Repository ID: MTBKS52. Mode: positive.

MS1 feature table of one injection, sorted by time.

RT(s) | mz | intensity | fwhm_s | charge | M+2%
328 | 110.020 | 1.7e1 | 10 | - | -
328 | 159.069 | 1.2e1 | 3 | - | -
329 | 169.974 | 1.6e1 | 9 | - | -
330 | 112.958 | 2.4e1 | 6 | - | -
330 | 509.148 | 1.7e1 | 3 | - | -
330 | 177.053 | 1.4e1 | 4 | - | -
331 | 143.960 | 1.3e1 | 4 | - | -
332 | 141.959 | 5.3e1 | 37 | - | -
332 | 719.223 | 4.9e1 | 3 | - | -
332 | 331.083 | 3.0e1 | 3 | - | -
332 | 158.002 | 1.6e1 | 3 | - | -
333 | 720.214 | 2.1e1 | 4 | - | -
333 | 145.931 | 2.0e1 | 9 | - | -
334 | 154.988 | 2.2e1 | 4 | - | -
334 | 241.889 | 1.2e1 | 4 | - | -
334 | 177.056 | 1.2e1 | 9 | - | -
335 | 110.018 | 2.2e1 | 22 | - | -
336 | 115.963 | 2.6e1 | 8 | - | -
337 | 114.970 | 1.3e1 | 7 | - | -
338 | 660.196 | 1.6e1 | 3 | - | -
339 | 111.985 | 2.8e1 | 4 | - | -
340 | 519.116 | 1.6e1 | 4 | - | -
342 | 149.954 | 1.4e1 | 4 | - | -
342 | 111.520 | 1.2e1 | 7 | - | -
342 | 451.140 | 3.5e1 | 3 | - | -
342 | 100.509 | 1.8e1 | 12 | - | -
343 | 139.987 | 1.4e1 | 4 | - | -
344 | 674.075 | 4.3e1 | 4 | - | -
344 | 182.976 | 1.6e1 | 5 | - | -
344 | 678.047 | 1.3e1 | 6 | - | -
344 | 611.128 | 4.5e1 | 5 | - | -
344 | 331.080 | 3.4e1 | 3 | - | -
344 | 111.982 | 2.5e1 | 4 | - | -
344 | 676.088 | 2.2e1 | 3 | - | -
344 | 1210.176 | 1.9e1 | 3 | - | -
345 | 159.965 | 1.9e1 | 9 | - | -
345 | 169.981 | 1.8e1 | 2 | - | -
346 | 552.101 | 1.4e1 | 4 | - | -
347 | 145.930 | 1.7e1 | 5 | - | -
347 | 139.989 | 1.6e1 | 7 | - | -
348 | 115.964 | 1.5e1 | 4 | - | -
348 | 149.954 | 1.2e1 | 3 | - | -
349 | 411.043 | 3.1e1 | 4 | - | -
349 | 114.975 | 1.5e1 | 5 | - | -
349 | 112.959 | 1.8e1 | 13 | - | -
352 | 159.967 | 1.3e1 | 4 | - | -
352 | 142.966 | 1.1e1 | 7 | - | -
353 | 578.127 | 1.6e1 | 2 | - | -
353 | 508.156 | 2.4e1 | 5 | - | -
353 | 100.510 | 1.7e1 | 6 | - | -
354 | 329.980 | 4.7e1 | 3 | - | -
354 | 579.140 | 4.2e1 | 3 | - | -
354 | 828.126 | 3.0e1 | 4 | 1 | -
354 | 250.986 | 1.6e1 | 4 | - | -
354 | 171.153 | 1.2e1 | 6 | - | -
354 | 139.038 | 5.5e1 | 4 | - | -
354 | 121.025 | 2.3e1 | 4 | - | -
355 | 128.948 | 6.4e1 | 3 | - | -
355 | 515.252 | 3.8e1 | 3 | - | -
355 | 114.971 | 1.5e1 | 6 | - | -
355 | 158.000 | 1.2e1 | 4 | - | -
356 | 145.925 | 1.6e1 | 3 | - | -
357 | 130.965 | 6.6e1 | 5 | - | -
358 | 128.953 | 7.0e1 | 8 | - | -
358 | 154.990 | 2.0e1 | 3 | - | -
358 | 151.949 | 1.3e1 | 5 | - | -
358 | 462.215 | 1.2e1 | 4 | - | -
359 | 456.250 | 2.6e1 | 4 | - | -
359 | 184.984 | 1.2e1 | 6 | - | -
359 | 115.964 | 2.6e1 | 5 | - | -
360 | 143.961 | 1.8e1 | 4 | - | -
360 | 303.884 | 1.3e1 | 8 | - | -
361 | 169.982 | 2.0e1 | 6 | - | -
363 | 828.109 | 3.6e1 | 3 | - | -
363 | 111.983 | 2.7e1 | 9 | - | -
363 | 757.198 | 2.1e1 | 3 | - | -
363 | 100.510 | 1.9e1 | 13 | - | -
364 | 112.963 | 1.7e1 | 6 | - | -
364 | 156.968 | 1.6e1 | 9 | - | -
364 | 728.187 | 3.3e1 | 5 | - | -
364 | 171.991 | 1.7e1 | 4 | - | -
364 | 631.169 | 1.5e1 | 2 | - | -
365 | 177.054 | 4.8e1 | 5 | - | -
367 | 112.014 | 3.3e1 | 13 | - | -
367 | 112.956 | 2.1e1 | 3 | - | -
368 | 159.967 | 1.4e1 | 8 | - | -
369 | 141.961 | 5.2e1 | 12 | - | -
369 | 671.207 | 1.2e1 | 4 | - | -
369 | 186.957 | 5.8e1 | 13 | - | -
369 | 325.102 | 1.1e1 | 3 | - | -
370 | 169.977 | 2.8e1 | 10 | - | -
370 | 126.956 | 1.4e1 | 9 | - | -
371 | 182.972 | 2.1e1 | 4 | - | -
371 | 331.085 | 1.8e1 | 6 | - | -
372 | 478.155 | 1.4e1 | 2 | - | -
372 | 100.509 | 1.7e1 | 10 | - | -
372 | 139.990 | 1.4e1 | 8 | - | -
372 | 114.962 | 1.2e1 | 2 | - | -
373 | 158.002 | 1.2e1 | 3 | - | -
374 | 115.965 | 2.8e1 | 12 | - | -
374 | 145.933 | 2.1e1 | 9 | - | -
375 | 159.967 | 1.6e1 | 5 | - | -
375 | 823.314 | 1.3e1 | 6 | - | -
375 | 143.960 | 1.6e1 | 7 | - | -
376 | 803.197 | 1.9e1 | 5 | - | -
376 | 154.995 | 1.8e1 | 5 | - | -
377 | 184.984 | 1.4e1 | 3 | - | -
377 | 141.960 | 5.6e1 | 19 | - | -
378 | 145.930 | 1.9e1 | 5 | - | -
378 | 111.518 | 1.4e1 | 3 | - | -
379 | 714.288 | 2.8e1 | 6 | - | -
379 | 482.315 | 1.5e1 | 4 | - | -
379 | 683.340 | 1.5e1 | 4 | - | -
380 | 481.311 | 4.2e1 | 5 | - | -
380 | 715.289 | 1.5e1 | 4 | - | -
381 | 186.957 | 5.8e1 | 11 | - | -
381 | 114.973 | 1.8e1 | 7 | - | -
381 | 156.974 | 1.6e1 | 5 | - | -
382 | 457.113 | 2.7e1 | 5 | - | -
382 | 303.892 | 1.1e1 | 3 | - | -
382 | 241.883 | 1.3e1 | 9 | - | -
383 | 154.997 | 2.0e1 | 4 | - | -
383 | 100.507 | 1.6e1 | 6 | - | -
385 | 169.976 | 2.2e1 | 7 | - | -
386 | 154.986 | 3.0e1 | 3 | - | -
388 | 269.139 | 2.4e1 | 6 | - | -
389 | 166.088 | 1.4e1 | 5 | - | -
389 | 126.958 | 1.4e1 | 2 | - | -
389 | 159.966 | 1.9e1 | 6 | - | -
390 | 823.352 | 1.9e1 | 5 | - | -
390 | 100.509 | 2.7e1 | 19 | - | -
390 | 171.992 | 1.9e1 | 8 | - | -
390 | 824.338 | 1.4e1 | 5 | - | -
392 | 184.978 | 1.4e1 | 3 | - | -
392 | 149.956 | 1.4e1 | 5 | - | -
392 | 145.941 | 1.8e1 | 4 | - | -
392 | 258.882 | 1.4e1 | 5 | - | -
393 | 115.965 | 2.4e1 | 9 | - | -
393 | 159.963 | 1.6e1 | 7 | - | -
393 | 184.986 | 1.2e1 | 3 | - | -
394 | 154.989 | 2.0e1 | 11 | - | -
394 | 182.979 | 1.5e1 | 6 | - | -
395 | 158.002 | 1.4e1 | 3 | - | -
395 | 143.965 | 1.2e1 | 4 | - | -
395 | 169.978 | 2.5e1 | 11 | - | -
395 | 117.934 | 1.3e1 | 7 | - | -
396 | 149.949 | 1.8e1 | 4 | - | -
396 | 111.516 | 1.1e1 | 5 | - | -
397 | 549.300 | 4.3e1 | 5 | - | -
397 | 765.422 | 1.5e1 | 4 | - | -
397 | 145.932 | 2.0e1 | 4 | - | -
397 | 652.207 | 1.1e1 | 6 | - | -
399 | 114.973 | 1.8e1 | 7 | - | -
401 | 112.960 | 2.0e1 | 4 | - | -
401 | 171.996 | 2.3e1 | 5 | - | -
403 | 111.519 | 1.3e1 | 4 | - | -
404 | 140.995 | 1.1e1 | 10 | - | -
405 | 111.982 | 2.7e1 | 5 | - | -
405 | 159.967 | 1.9e1 | 3 | - | -
406 | 114.969 | 1.9e1 | 3 | - | -
406 | 158.004 | 1.8e1 | 9 | - | -
406 | 169.979 | 2.3e1 | 5 | - | -
407 | 141.959 | 6.1e1 | 18 | - | -
407 | 115.963 | 2.6e1 | 4 | - | -
409 | 156.966 | 1.7e1 | 5 | - | -
410 | 186.957 | 6.4e1 | 11 | - | -
410 | 258.888 | 1.9e1 | 6 | - | -
412 | 114.969 | 2.3e1 | 7 | - | -
412 | 159.966 | 1.6e1 | 4 | - | -
414 | 111.986 | 2.9e1 | 5 | - | -
414 | 100.507 | 2.3e1 | 24 | - | -
415 | 158.002 | 1.7e1 | 4 | - | -
417 | 126.967 | 1.3e1 | 4 | - | -
418 | 115.964 | 2.9e1 | 16 | - | -
418 | 110.019 | 2.9e1 | 6 | - | -
419 | 111.981 | 3.3e1 | 8 | - | -
420 | 171.996 | 2.0e1 | 3 | - | -
420 | 141.960 | 5.7e1 | 17 | - | -
421 | 115.968 | 2.2e1 | 6 | - | -
422 | 143.958 | 1.6e1 | 3 | - | -
423 | 186.955 | 5.6e1 | 11 | - | -
424 | 112.961 | 2.1e1 | 4 | - | -
425 | 241.888 | 2.7e1 | 7 | - | -
426 | 171.995 | 1.9e1 | 8 | - | -
427 | 141.961 | 5.7e1 | 5 | - | -
428 | 149.128 | 2.8e1 | 3 | - | -
429 | 267.063 | 1.6e1 | 5 | - | -
429 | 383.152 | 4.3e1 | 5 | - | -
429 | 307.087 | 2.9e1 | 4 | - | -
429 | 139.989 | 2.0e1 | 5 | - | -
430 | 710.370 | 4.7e1 | 3 | - | -
430 | 307.093 | 2.8e1 | 6 | - | -
430 | 163.039 | 2.3e1 | 3 | - | -
430 | 149.133 | 3.0e1 | 5 | - | -
432 | 117.931 | 1.4e1 | 3 | - | -
432 | 114.971 | 1.3e1 | 7 | - | -
433 | 143.959 | 1.5e1 | 4 | - | -
433 | 158.000 | 1.4e1 | 3 | - | -
433 | 154.991 | 2.5e1 | 10 | - | -
433 | 258.884 | 1.5e1 | 5 | - | -
434 | 145.926 | 1.6e1 | 6 | - | -
435 | 186.955 | 5.5e1 | 3 | - | -
435 | 112.016 | 4.7e1 | 64 | - | -
435 | 112.958 | 2.1e1 | 10 | - | -
436 | 111.520 | 1.6e1 | 16 | - | -
437 | 141.959 | 6.3e1 | 8 | - | -
437 | 114.969 | 1.7e1 | 3 | - | -
437 | 143.957 | 1.5e1 | 6 | - | -
437 | 112.964 | 1.4e1 | 5 | - | -
438 | 117.959 | 1.2e1 | 7 | - | -
439 | 100.508 | 1.9e1 | 10 | - | -
439 | 145.936 | 1.5e1 | 4 | - | -
440 | 111.983 | 3.2e1 | 25 | - | -
440 | 182.980 | 1.2e1 | 3 | - | -
441 | 184.981 | 1.9e1 | 9 | - | -
443 | 115.966 | 2.5e1 | 36 | - | -
443 | 154.992 | 2.3e1 | 5 | - | -
444 | 110.017 | 3.5e1 | 61 | - | -
445 | 171.992 | 2.2e1 | 3 | - | -
447 | 143.960 | 2.8e1 | 5 | - | -
447 | 100.509 | 2.4e1 | 19 | - | -
447 | 114.971 | 1.8e1 | 7 | - | -
447 | 145.929 | 1.9e1 | 4 | - | -
448 | 141.957 | 5.1e1 | 4 | - | -
448 | 158.007 | 1.3e1 | 6 | - | -
448 | 154.998 | 1.5e1 | 6 | - | -
450 | 100.011 | 1.2e1 | 4 | - | -
451 | 165.124 | 3.0e1 | 4 | 1 | -
451 | 147.117 | 2.7e1 | 4 | - | -
451 | 165.128 | 2.7e1 | 5 | - | -
451 | 323.083 | 2.3e1 | 4 | 1 | -
452 | 238.070 | 1.8e1 | 3 | - | -
452 | 303.882 | 1.6e1 | 4 | - | -
452 | 143.958 | 1.3e1 | 3 | - | -
453 | 137.982 | 1.2e1 | 3 | - | -
454 | 213.143 | 2.3e1 | 5 | - | -
454 | 308.088 | 1.3e1 | 6 | - | -
454 | 715.399 | 5.1e1 | 4 | - | -
454 | 112.013 | 4.8e1 | 5 | - | -
454 | 149.132 | 4.3e1 | 7 | - | -
454 | 362.287 | 2.1e1 | 3 | - | -
455 | 385.167 | 4.5e1 | 6 | - | -
455 | 366.149 | 5.9e1 | 6 | - | -
455 | 266.063 | 5.8e1 | 6 | - | -
455 | 184.982 | 1.9e1 | 6 | - | -
456 | 307.087 | 7.0e1 | 4 | - | -
456 | 186.958 | 6.2e1 | 13 | - | -
457 | 112.016 | 5.1e1 | 16 | - | -
457 | 143.960 | 1.6e1 | 7 | - | -
457 | 149.952 | 1.4e1 | 6 | - | -
459 | 145.928 | 1.4e1 | 4 | - | -
459 | 114.971 | 1.9e1 | 4 | - | -
459 | 156.968 | 1.8e1 | 4 | - | -
460 | 161.130 | 4.7e1 | 3 | - | -
460 | 169.980 | 2.4e1 | 6 | - | -
461 | 205.144 | 2.5e1 | 5 | - | -
461 | 238.066 | 2.5e1 | 7 | - | -
461 | 112.966 | 2.1e1 | 5 | - | -
461 | 279.097 | 3.1e1 | 4 | - | -
461 | 241.882 | 1.9e1 | 4 | - | -
461 | 271.079 | 1.5e1 | 3 | - | -
462 | 276.069 | 1.2e1 | 5 | - | -
462 | 112.515 | 1.2e1 | 6 | - | -
462 | 197.152 | 2.0e1 | 2 | - | -
462 | 111.518 | 1.9e1 | 15 | - | -
462 | 276.073 | 1.2e1 | 5 | - | -
465 | 111.985 | 3.4e1 | 6 | - | -
465 | 241.890 | 2.7e1 | 5 | - | -
466 | 112.954 | 1.6e1 | 5 | - | -
467 | 303.882 | 1.6e1 | 6 | - | -
467 | 112.958 | 1.8e1 | 13 | - | -
471 | 111.520 | 1.8e1 | 16 | - | -
471 | 112.013 | 5.4e1 | 5 | - | -
471 | 241.889 | 2.2e1 | 4 | - | -
471 | 258.890 | 2.0e1 | 5 | - | -
471 | 143.958 | 1.7e1 | 5 | - | -
472 | 137.983 | 1.4e1 | 10 | - | -
472 | 158.006 | 1.1e1 | 8 | - | -
472 | 142.968 | 1.1e1 | 4 | - | -
473 | 113.015 | 1.2e1 | 6 | - | -
474 | 159.963 | 2.2e1 | 4 | - | -
475 | 143.962 | 2.1e1 | 6 | - | -
475 | 112.518 | 1.3e1 | 4 | - | -
475 | 158.003 | 1.3e1 | 3 | - | -
475 | 303.885 | 1.3e1 | 5 | - | -
475 | 100.509 | 2.3e1 | 15 | - | -
475 | 184.981 | 2.0e1 | 5 | - | -
476 | 114.973 | 1.6e1 | 6 | - | -
476 | 154.991 | 2.4e1 | 4 | - | -
477 | 111.983 | 3.9e1 | 48 | - | -
477 | 169.977 | 2.8e1 | 10 | - | -
477 | 602.358 | 1.1e1 | 3 | - | -
478 | 115.965 | 2.9e1 | 7 | - | -
479 | 140.997 | 1.5e1 | 5 | - | -
479 | 159.963 | 1.9e1 | 6 | - | -
480 | 112.015 | 5.7e1 | 25 | - | -
480 | 117.961 | 1.2e1 | 5 | - | -
482 | 112.956 | 1.9e1 | 5 | - | -
483 | 540.258 | 2.0e1 | 8 | - | -
484 | 576.143 | 3.6e1 | 6 | - | -
484 | 545.219 | 2.5e1 | 3 | - | -
485 | 576.154 | 3.9e1 | 6 | - | -
485 | 115.966 | 2.6e1 | 5 | - | -
485 | 258.885 | 2.0e1 | 3 | - | -
485 | 506.226 | 1.1e1 | 3 | - | -
486 | 505.230 | 5.0e1 | 5 | - | -
486 | 139.986 | 2.7e1 | 8 | - | -
486 | 171.993 | 1.9e1 | 10 | - | -
487 | 143.960 | 2.3e1 | 6 | - | -
488 | 112.960 | 2.7e1 | 4 | - | -
488 | 172.972 | 1.5e1 | 4 | - | -
488 | 111.523 | 1.3e1 | 3 | - | -
489 | 540.269 | 2.1e1 | 5 | - | -
492 | 171.995 | 2.1e1 | 12 | - | -
492 | 111.518 | 1.4e1 | 3 | - | -
492 | 258.892 | 1.6e1 | 4 | - | -
493 | 110.018 | 3.7e1 | 30 | - | -
493 | 115.965 | 2.6e1 | 9 | - | -
494 | 184.977 | 1.8e1 | 5 | - | -
494 | 137.989 | 1.2e1 | 9 | - | -
495 | 111.520 | 1.8e1 | 6 | - | -
495 | 126.960 | 1.2e1 | 4 | - | -
496 | 115.963 | 2.6e1 | 5 | - | -
496 | 241.884 | 2.3e1 | 5 | - | -
496 | 243.884 | 1.2e1 | 5 | - | -
496 | 182.971 | 2.4e1 | 6 | - | -
496 | 228.198 | 1.4e1 | 3 | - | -
497 | 141.959 | 6.4e1 | 9 | - | -
499 | 112.017 | 4.7e1 | 4 | - | -
499 | 169.979 | 2.2e1 | 4 | - | -
499 | 140.996 | 1.3e1 | 4 | - | -
501 | 171.989 | 2.0e1 | 11 | - | -
502 | 112.959 | 2.6e1 | 6 | - | -
502 | 115.967 | 2.5e1 | 5 | - | -
502 | 112.517 | 1.2e1 | 19 | - | -
504 | 145.925 | 1.4e1 | 5 | - | -
505 | 110.018 | 3.7e1 | 23 | - | -
505 | 139.986 | 2.4e1 | 13 | - | -
506 | 111.519 | 1.9e1 | 4 | - | -
507 | 258.885 | 2.4e1 | 4 | - | -
508 | 184.985 | 2.0e1 | 10 | - | -
510 | 112.961 | 1.9e1 | 3 | - | -
510 | 139.990 | 3.1e1 | 4 | - | -
510 | 143.958 | 2.4e1 | 19 | - | -
510 | 169.977 | 2.3e1 | 5 | - | -
511 | 241.888 | 2.9e1 | 3 | - | -
511 | 115.967 | 3.1e1 | 8 | - | -
513 | 139.987 | 3.0e1 | 11 | - | -
513 | 114.972 | 1.6e1 | 27 | - | -
513 | 111.519 | 1.4e1 | 4 | - | -
513 | 115.963 | 2.4e1 | 11 | - | -
513 | 112.957 | 2.1e1 | 8 | - | -
514 | 111.982 | 3.2e1 | 20 | - | -
514 | 182.978 | 2.9e1 | 9 | - | -
514 | 258.890 | 2.1e1 | 4 | - | -
514 | 149.954 | 1.3e1 | 3 | - | -
516 | 169.975 | 2.3e1 | 4 | - | -
516 | 258.885 | 1.7e1 | 4 | - | -
517 | 303.883 | 1.3e1 | 3 | - | -
518 | 200.000 | 1.1e1 | 6 | - | -
518 | 113.012 | 1.1e1 | 4 | - | -
519 | 112.515 | 1.2e1 | 13 | - | -
520 | 141.962 | 6.9e1 | 4 | - | -
520 | 140.996 | 1.3e1 | 6 | - | -
520 | 157.998 | 1.3e1 | 6 | - | -
520 | 100.012 | 1.2e1 | 5 | - | -
521 | 143.959 | 2.3e1 | 10 | - | -
521 | 184.980 | 2.1e1 | 3 | - | -
521 | 159.965 | 1.8e1 | 8 | - | -
521 | 115.963 | 2.7e1 | 8 | - | -
522 | 186.960 | 7.0e1 | 4 | - | -
522 | 145.952 | 1.2e1 | 8 | - | -
524 | 184.986 | 1.8e1 | 4 | - | -
525 | 100.508 | 2.8e1 | 48 | - | -
525 | 111.521 | 1.5e1 | 10 | - | -
526 | 139.987 | 2.6e1 | 6 | - | -
526 | 156.966 | 1.5e1 | 5 | - | -
527 | 137.990 | 1.1e1 | 5 | - | -
527 | 114.972 | 1.4e1 | 5 | - | -
528 | 141.958 | 6.2e1 | 10 | - | -
528 | 184.980 | 2.5e1 | 7 | - | -
529 | 125.967 | 1.1e1 | 5 | - | -
530 | 182.978 | 2.4e1 | 7 | - | -
531 | 186.955 | 6.7e1 | 8 | - | -
532 | 159.966 | 1.7e1 | 8 | - | -
534 | 115.964 | 2.9e1 | 7 | - | -
535 | 275.887 | 1.2e1 | 5 | - | -
536 | 171.995 | 1.8e1 | 13 | - | -
536 | 114.972 | 1.5e1 | 5 | - | -
536 | 112.523 | 1.2e1 | 3 | - | -
537 | 169.977 | 1.7e1 | 4 | - | -
538 | 143.962 | 2.6e1 | 5 | - | -
539 | 158.002 | 1.2e1 | 3 | - | -
539 | 110.018 | 4.2e1 | 39 | - | -
540 | 154.999 | 1.8e1 | 6 | - | -
541 | 101.068 | 1.1e1 | 9 | - | -
541 | 142.972 | 1.3e1 | 4 | - | -
542 | 140.997 | 1.9e1 | 11 | - | -
542 | 268.137 | 1.7e1 | 4 | - | -
543 | 154.988 | 2.8e1 | 8 | - | -
